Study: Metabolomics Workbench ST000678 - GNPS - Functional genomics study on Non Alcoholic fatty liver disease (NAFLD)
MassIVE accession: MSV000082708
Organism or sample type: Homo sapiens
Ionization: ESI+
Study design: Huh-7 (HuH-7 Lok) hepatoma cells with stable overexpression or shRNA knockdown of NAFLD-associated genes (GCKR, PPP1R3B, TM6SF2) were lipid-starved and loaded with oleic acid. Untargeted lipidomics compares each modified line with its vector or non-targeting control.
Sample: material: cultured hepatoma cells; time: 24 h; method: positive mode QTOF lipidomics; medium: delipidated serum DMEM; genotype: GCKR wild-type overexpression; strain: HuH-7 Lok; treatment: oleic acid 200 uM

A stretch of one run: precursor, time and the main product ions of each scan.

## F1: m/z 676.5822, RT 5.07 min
{125.000[5] / 184.073[100] / 185.076[39] / 658.534[10] / 674.392[4]}

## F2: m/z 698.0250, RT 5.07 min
{514.458[67] / 515.461[19] / 638.452[100] / 639.453[40] / 698.028[9]}

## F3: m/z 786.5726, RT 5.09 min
{184.072[17] / 728.521[100] / 768.551[7] / 786.567[61]}

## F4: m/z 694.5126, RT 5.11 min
{184.072[5] / 474.464[4] / 492.477[5] / 579.534[28] / 664.980[4] / 694.518[100]}

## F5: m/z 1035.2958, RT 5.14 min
{450.295[10] / 638.444[9] / 638.464[8] / 644.292[17] / 645.293[9] / 645.344[9] / 678.518[15] / 696.504[8] / 697.527[100] / 698.528[27] / 700.478[15] / 700.502[7] / 701.478[9] / 975.400[7]}

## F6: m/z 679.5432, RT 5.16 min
{184.073[100] / 185.076[28] / 677.342[4]}

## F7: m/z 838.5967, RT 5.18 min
{339.290[100] / 385.274[81] / 649.517[5] / 803.521[12] / 821.532[36]}

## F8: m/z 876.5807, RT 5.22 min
{577.518[7] / 599.502[39] / 603.526[4] / 818.592[2] / 818.619[3] / 858.591[3] / 859.533[9] / 876.582[100]}

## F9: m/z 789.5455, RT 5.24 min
{184.072[86] / 185.078[14] / 311.256[5] / 313.267[9] / 314.283[6] / 362.278[6] / 573.488[11] / 600.507[37] / 702.516[9] / 702.560[35] / 730.507[6] / 730.536[8] / 731.530[100] / 772.516[42]}

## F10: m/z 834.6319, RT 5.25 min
{184.073[10] / 776.582[100]}

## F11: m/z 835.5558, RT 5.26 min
{184.073[7] / 219.175[5] / 336.189[3] / 364.185[9] / 526.286[7] / 575.499[21] / 650.523[5] / 688.402[3] / 704.520[9] / 750.503[3] / 777.584[61] / 818.525[3] / 835.560[100]}

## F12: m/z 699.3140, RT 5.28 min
{516.473[44] / 640.467[100]}
